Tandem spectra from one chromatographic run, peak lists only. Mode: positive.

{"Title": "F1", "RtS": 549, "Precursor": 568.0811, "mz": [565.5661, 310.3114, 282.2793, 566.5706, 299.3046, 311.3143, 283.2827, 327.3370, 309.3272, 281.2953, 175.1324, 117.0907], "intensity": [999, 983, 781, 582, 216, 200, 170, 168, 158, 154, 103, 87]}

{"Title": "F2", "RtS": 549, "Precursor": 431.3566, "mz": [98.9842, 431.3538, 429.2795, 429.3726, 167.0716, 165.0903, 116.9947, 267.1667, 121.1055, 416.3118, 155.1841, 95.0876, 385.2225, 99.1314, 413.9024, 163.1120, 109.0646], "intensity": [999, 331, 234, 191, 122, 105, 103, 88, 75, 65, 59, 55, 55, 51, 46, 42, 40]}

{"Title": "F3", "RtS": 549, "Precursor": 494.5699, "mz": [494.5663, 98.9854, 435.3612, 267.1776, 457.3002, 492.2586, 116.9966, 284.1863, 385.2009, 436.3770, 492.4798, 90.0640, 99.0821, 255.2312, 492.1867, 283.2566, 297.1421, 330.2083, 445.8635, 321.7156, 267.1030, 450.3101], "intensity": [999, 654, 150, 145, 46, 46, 41, 41, 41, 41, 40, 39, 39, 36, 36, 34, 34, 33, 33, 29, 27, 27]}

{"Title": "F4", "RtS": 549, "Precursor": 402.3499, "mz": [402.3509, 177.0894, 137.0567, 138.0610, 400.2335, 149.0650, 400.1949, 121.0673, 283.1879, 381.7627, 117.0917, 178.0613, 139.0778, 340.1403, 300.1621, 178.0363, 245.2278, 240.0770, 193.1230], "intensity": [999, 288, 216, 139, 130, 110, 110, 95, 95, 92, 83, 83, 80, 71, 68, 62, 62, 59, 56]}

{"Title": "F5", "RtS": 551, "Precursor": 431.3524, "mz": [98.9843, 431.3556, 177.0880, 167.0673, 429.2769, 429.3865, 165.0586, 193.0838, 414.3025, 137.0604, 413.3559, 151.0744, 235.1311, 418.0103, 85.0258, 156.0735, 169.0545, 267.1666, 219.1331, 273.7286, 82.0727, 179.0645, 192.1109, 305.2119, 356.2503, 363.3232], "intensity": [999, 734, 146, 133, 121, 104, 84, 81, 81, 80, 80, 74, 74, 59, 50, 50, 48, 47, 45, 45, 44, 44, 41, 41, 41, 41]}

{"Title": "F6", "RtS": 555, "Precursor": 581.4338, "mz": [581.4417, 579.5530, 107.0863, 263.2445, 545.5042, 296.2504, 579.4404, 502.4545, 505.3261, 99.0853, 579.4945, 282.2763, 183.1058, 554.3923, 87.0422, 273.1934, 277.8847, 165.1335, 175.1325, 83.0873, 173.1148, 242.9872, 257.2489, 579.8703, 97.1009, 151.1168, 206.9335, 310.3234, 121.1030, 177.1198, 525.2841, 208.1845, 547.3458, 561.4921, 579.3811, 189.1566], "intensity": [999, 232, 176, 157, 157, 141, 135, 129, 129, 122, 119, 110, 107, 104, 101, 101, 101, 94, 94, 91, 91, 91, 91, 91, 88, 88, 88, 88, 85, 85, 85, 82, 82, 82, 82, 79]}

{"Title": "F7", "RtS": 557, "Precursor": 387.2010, "mz": [387.1975, 385.2571, 133.0839, 339.3477, 129.0544, 155.0905, 296.3327], "intensity": [999, 558, 83, 80, 69, 69, 49]}

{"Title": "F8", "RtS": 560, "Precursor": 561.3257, "mz": [282.2834, 561.3251, 559.3821, 310.3085, 559.5191, 124.0868, 260.2395, 281.3011, 542.4941, 118.0909, 543.4964, 559.4766, 309.3239, 149.1377, 279.2225, 559.2811, 233.2372, 187.7755, 87.0449, 109.1039, 463.3637, 267.2897, 554.9668, 207.2090, 220.1824, 226.1103, 326.2528, 411.3811, 537.8790, 125.0704, 253.2816, 292.2338, 396.2865, 99.0822, 126.0981, 543.7186], "intensity": [999, 941, 642, 625, 196, 194, 160, 149, 139, 134, 132, 129, 105, 89, 84, 84, 79, 77, 74, 67, 67, 62, 62, 60, 60, 60, 60, 60, 60, 57, 57, 57, 57, 55, 55, 55]}

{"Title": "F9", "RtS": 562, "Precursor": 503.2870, "mz": [503.2864, 501.3362, 457.2806, 302.8710, 166.0460, 324.2330, 159.0821, 423.3827, 149.1343, 104.9337, 168.0754, 165.0880, 432.3412, 303.2327, 89.0574], "intensity": [999, 319, 121, 82, 73, 73, 68, 66, 64, 61, 61, 57, 50, 48, 46]}

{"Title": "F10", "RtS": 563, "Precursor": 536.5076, "mz": [282.2791, 236.2388, 262.2563, 299.3038, 87.0477, 518.4458, 518.5007, 280.2583, 519.5004, 282.2497, 283.2833, 533.3412, 121.1086, 480.3331, 250.9883, 113.0564, 100.0857, 217.9207, 288.9926, 501.4845, 182.9103, 271.1484, 534.3792, 339.0547, 435.3668, 476.2929, 299.0566, 315.2908, 516.4780, 232.1580, 205.0144, 227.0180, 328.3333, 364.1516, 213.1085, 342.0173], "intensity": [999, 344, 206, 203, 200, 192, 178, 169, 150, 147, 138, 138, 113, 110, 104, 96, 93, 93, 87, 87, 82, 82, 82, 79, 79, 76, 71, 71, 71, 68, 65, 65, 65, 65, 62, 62]}

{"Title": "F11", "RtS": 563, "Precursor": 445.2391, "mz": [445.2430, 443.3339, 443.2953, 183.0650, 441.1558, 384.3231, 402.3728, 403.3811, 123.1157, 151.1472, 227.2013, 165.0955, 362.0185, 443.2573, 139.0777, 325.2313, 399.2397, 138.1388, 327.1572, 359.0110], "intensity": [999, 560, 183, 157, 110, 96, 93, 87, 78, 73, 73, 70, 70, 70, 67, 64, 61, 58, 55, 52]}

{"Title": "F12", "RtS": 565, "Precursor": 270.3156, "mz": [270.3143, 138.0944], "intensity": [999, 51]}

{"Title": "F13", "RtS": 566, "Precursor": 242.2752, "mz": [201.0282, 85.1001, 82.0657, 109.1010, 125.0947, 181.1209], "intensity": [999, 800, 766, 766, 600, 600]}

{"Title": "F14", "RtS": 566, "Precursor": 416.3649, "mz": [416.3658, 151.0754, 414.3033, 191.1079, 150.0688, 152.0815, 122.0730, 119.0864, 177.0889, 123.0813, 114.0260, 409.2601, 339.2774, 189.1536, 243.1850, 281.1329, 123.1144, 146.1035, 191.0566, 105.0719, 136.0833, 149.0943, 219.1360, 357.2896, 113.0584, 206.1233, 277.0209, 414.5072], "intensity": [999, 649, 118, 110, 102, 102, 78, 57, 57, 55, 47, 44, 35, 34, 33, 31, 30, 30, 30, 29, 29, 29, 29, 29, 27, 27, 27, 27]}

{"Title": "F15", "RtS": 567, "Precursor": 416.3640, "mz": [151.0739, 416.3647, 414.3040, 191.1061, 152.0788, 177.0908, 150.0651, 149.0674, 164.0844, 212.1290, 86.0688, 185.1378, 137.0483, 196.1196, 387.3239, 152.0997, 215.1777, 206.1260, 80.9468, 85.0605, 336.3294, 264.1581, 159.0817, 173.0975, 217.1783, 240.1539], "intensity": [999, 800, 325, 298, 163, 118, 84, 72, 57, 57, 56, 56, 54, 54, 54, 52, 51, 49, 47, 47, 47, 45, 42, 42, 40, 40]}

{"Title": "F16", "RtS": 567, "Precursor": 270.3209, "mz": [85.1040, 156.0850, 196.1240, 227.1398, 255.1697], "intensity": [999, 965, 832, 799, 533]}

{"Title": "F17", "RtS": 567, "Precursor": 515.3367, "mz": [512.5279, 470.3228, 189.0755, 283.2598, 185.0968, 288.9420, 181.9518, 512.2719, 98.9803, 311.1813, 158.9884, 235.1288, 494.4896, 115.0762, 383.3744, 90.9765, 347.1811, 371.3452, 311.2914], "intensity": [999, 766, 743, 743, 697, 697, 627, 627, 604, 604, 581, 581, 511, 488, 488, 441, 441, 441, 395]}

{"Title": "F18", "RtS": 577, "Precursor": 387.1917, "mz": [387.1971, 385.2516, 341.1917, 225.0529, 133.8235, 284.1564, 339.3499, 345.1914, 342.2017], "intensity": [999, 217, 158, 105, 92, 74, 51, 46, 41]}

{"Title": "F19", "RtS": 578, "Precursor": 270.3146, "mz": [270.3177, 85.1022, 230.0333], "intensity": [999, 144, 85]}

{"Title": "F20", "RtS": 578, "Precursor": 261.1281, "mz": [243.7425, 216.0892, 245.1537, 121.0626], "intensity": [999, 648, 594, 486]}

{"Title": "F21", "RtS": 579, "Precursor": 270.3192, "mz": [83.0860, 143.1192, 85.1025], "intensity": [999, 999, 741]}

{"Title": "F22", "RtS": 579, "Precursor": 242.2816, "mz": [242.2836, 85.1039, 109.0898, 200.2037, 88.0765], "intensity": [999, 142, 41, 40, 37]}

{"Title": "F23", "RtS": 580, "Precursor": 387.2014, "mz": [387.2003, 385.2535, 341.1904, 385.2819, 147.0812, 385.1899, 114.0900, 209.0867, 80.9368, 342.1972, 309.1345, 287.1491], "intensity": [999, 321, 188, 169, 63, 55, 53, 53, 51, 42, 38, 36]}

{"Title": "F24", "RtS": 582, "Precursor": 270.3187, "mz": [270.3153, 103.0522, 85.0969, 111.1164, 100.1213, 113.1309, 227.2640, 230.2431, 87.1079], "intensity": [999, 44, 42, 41, 39, 33, 28, 28, 26]}

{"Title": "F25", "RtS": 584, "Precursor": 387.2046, "mz": [385.2574, 385.2950, 341.1881, 80.9467, 117.0919, 380.2440, 385.1599, 283.1434, 286.9710, 343.1999, 341.8602, 342.2073, 339.2269, 350.3777], "intensity": [999, 452, 304, 152, 138, 124, 114, 100, 100, 100, 95, 90, 81, 76]}

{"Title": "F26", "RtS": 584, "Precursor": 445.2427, "mz": [445.2408, 443.3326, 443.3037, 399.2379, 341.1951, 443.2555, 376.3302, 359.0227, 443.4272, 231.9979, 427.3521, 342.1926, 366.1258, 372.2257, 80.9491], "intensity": [999, 466, 200, 69, 65, 63, 60, 49, 42, 40, 40, 34, 34, 33, 29]}

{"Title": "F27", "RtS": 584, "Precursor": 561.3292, "mz": [561.3234, 559.3767, 559.5219, 282.2816, 559.4885, 310.3159, 260.2350, 517.3331, 398.3128, 462.3344, 537.2656, 250.1825, 233.2206, 515.3225, 327.3127, 542.5417, 559.5865, 364.9632, 530.3347, 559.4487, 226.1105, 288.2688, 445.2261, 546.5019, 284.2914, 125.0694, 166.9951, 206.0999, 310.2824, 515.4310, 192.1824, 208.9647, 558.3513, 558.4432, 516.3004, 543.4260], "intensity": [999, 792, 267, 153, 139, 126, 105, 90, 87, 85, 78, 73, 68, 68, 63, 63, 63, 61, 61, 61, 58, 58, 58, 58, 56, 53, 53, 53, 53, 51, 44, 41, 41, 41, 39, 39]}

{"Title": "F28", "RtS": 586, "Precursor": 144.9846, "mz": [121.9669, 144.9814, 131.9616, 122.9769], "intensity": [999, 701, 129, 47]}

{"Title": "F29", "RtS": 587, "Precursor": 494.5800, "mz": [98.9850, 437.2180, 267.1690, 346.7937, 440.0075, 435.2236, 87.0548, 258.8791, 435.3586, 309.8143, 199.1633, 158.9594, 215.0671, 447.0558, 450.9702, 491.3027, 351.0614], "intensity": [999, 212, 186, 186, 186, 181, 155, 155, 155, 140, 129, 104, 93, 93, 93, 93, 88]}

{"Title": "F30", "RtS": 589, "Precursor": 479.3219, "mz": [479.3249, 98.9849, 476.2956, 311.1463, 87.0459, 476.2142, 382.3423, 477.1595, 311.9223, 198.0213, 266.0854, 415.2049, 251.1404, 326.2411, 435.3763, 283.1940, 240.9637, 459.2760, 165.1624, 436.3654, 477.3191, 137.0062, 314.9173], "intensity": [999, 289, 106, 103, 95, 95, 88, 85, 83, 77, 72, 72, 67, 67, 65, 62, 57, 57, 54, 49, 49, 41, 41]}

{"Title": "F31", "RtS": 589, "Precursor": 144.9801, "mz": [121.9665, 144.9821, 131.9617], "intensity": [999, 343, 224]}

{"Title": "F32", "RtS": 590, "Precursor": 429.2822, "mz": [427.3011, 429.2831, 133.0869, 355.0276, 82.9490, 167.0697, 427.1500, 160.1188, 367.2280, 98.0333, 422.8416], "intensity": [999, 525, 81, 74, 65, 63, 58, 56, 49, 44, 44]}

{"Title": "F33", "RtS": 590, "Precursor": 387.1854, "mz": [385.2568, 341.1956, 385.3001, 329.1548, 368.2704, 284.1572, 338.3074, 305.1134, 385.1677], "intensity": [999, 622, 348, 192, 170, 163, 163, 126, 118]}

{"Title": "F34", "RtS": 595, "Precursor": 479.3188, "mz": [479.3218, 98.9861, 477.2958, 267.1666, 137.0114, 418.3589, 414.2611, 437.3480, 309.1012, 439.8469, 237.1289, 363.2107, 447.2582, 311.1382], "intensity": [999, 126, 100, 72, 67, 59, 56, 50, 48, 43, 41, 39, 39, 37]}

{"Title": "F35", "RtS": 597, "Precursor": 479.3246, "mz": [479.3266, 311.1331, 283.1825, 398.0944, 254.1324, 441.1951, 227.1962, 124.9365, 243.9388, 98.9810, 257.0718, 435.3634, 253.1038, 233.2210, 465.3694, 477.1642], "intensity": [999, 98, 73, 71, 69, 67, 65, 62, 58, 53, 47, 47, 45, 42, 40, 38]}

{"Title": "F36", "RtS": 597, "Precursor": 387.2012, "mz": [387.2001, 385.2527, 385.2893, 341.2025, 218.9217, 163.0001, 216.9235, 80.9477, 116.0917, 257.8096, 175.0944], "intensity": [999, 301, 119, 102, 75, 70, 61, 58, 58, 58, 44]}

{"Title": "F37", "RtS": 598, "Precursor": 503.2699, "mz": [501.3352, 458.2943, 277.1939, 166.0922, 501.3694, 369.2182, 470.1073, 364.9333, 501.2502, 241.1398, 457.2973, 87.0434, 341.2025, 498.9796, 292.9841, 437.2331, 500.3581, 241.1045, 399.0347, 500.2911, 322.2633, 436.9940], "intensity": [999, 631, 526, 513, 500, 486, 407, 394, 394, 342, 329, 315, 315, 315, 302, 276, 276, 263, 250, 237, 223, 210]}

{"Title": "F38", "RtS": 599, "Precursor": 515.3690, "mz": [283.2629, 470.3182, 469.3104, 513.3200, 284.9153, 327.3075, 401.2309, 322.8480, 441.4180, 513.3962, 512.2365, 288.1700, 343.1154, 511.5611, 352.9657, 449.2274, 286.2483, 512.5131], "intensity": [999, 807, 744, 744, 701, 680, 659, 638, 617, 617, 595, 553, 553, 553, 531, 531, 489, 425]}

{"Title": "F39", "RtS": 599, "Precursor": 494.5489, "mz": [175.1481, 98.9799, 255.2316, 435.3641, 97.1018, 158.9656, 453.3381, 457.3391, 209.1084, 213.1522, 269.2900, 373.1526, 161.1304, 187.0354, 190.8988, 310.1241, 437.0182, 336.8008, 90.9758, 357.1765, 477.5036], "intensity": [999, 646, 627, 627, 588, 548, 548, 548, 529, 529, 529, 509, 490, 490, 470, 431, 412, 392, 372, 372, 353]}

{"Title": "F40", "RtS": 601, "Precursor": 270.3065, "mz": [95.0470, 124.0895, 184.8882, 99.1169], "intensity": [999, 742, 666, 563]}

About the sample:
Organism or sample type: Homo sapiens
Mass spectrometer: maXis
Study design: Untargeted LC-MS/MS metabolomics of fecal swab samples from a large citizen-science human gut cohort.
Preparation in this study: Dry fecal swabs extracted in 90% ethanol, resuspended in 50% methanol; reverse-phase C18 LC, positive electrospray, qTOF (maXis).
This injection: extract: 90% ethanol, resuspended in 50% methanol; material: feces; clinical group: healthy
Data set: AmericanGut3K dataset
Keywords: Fecal
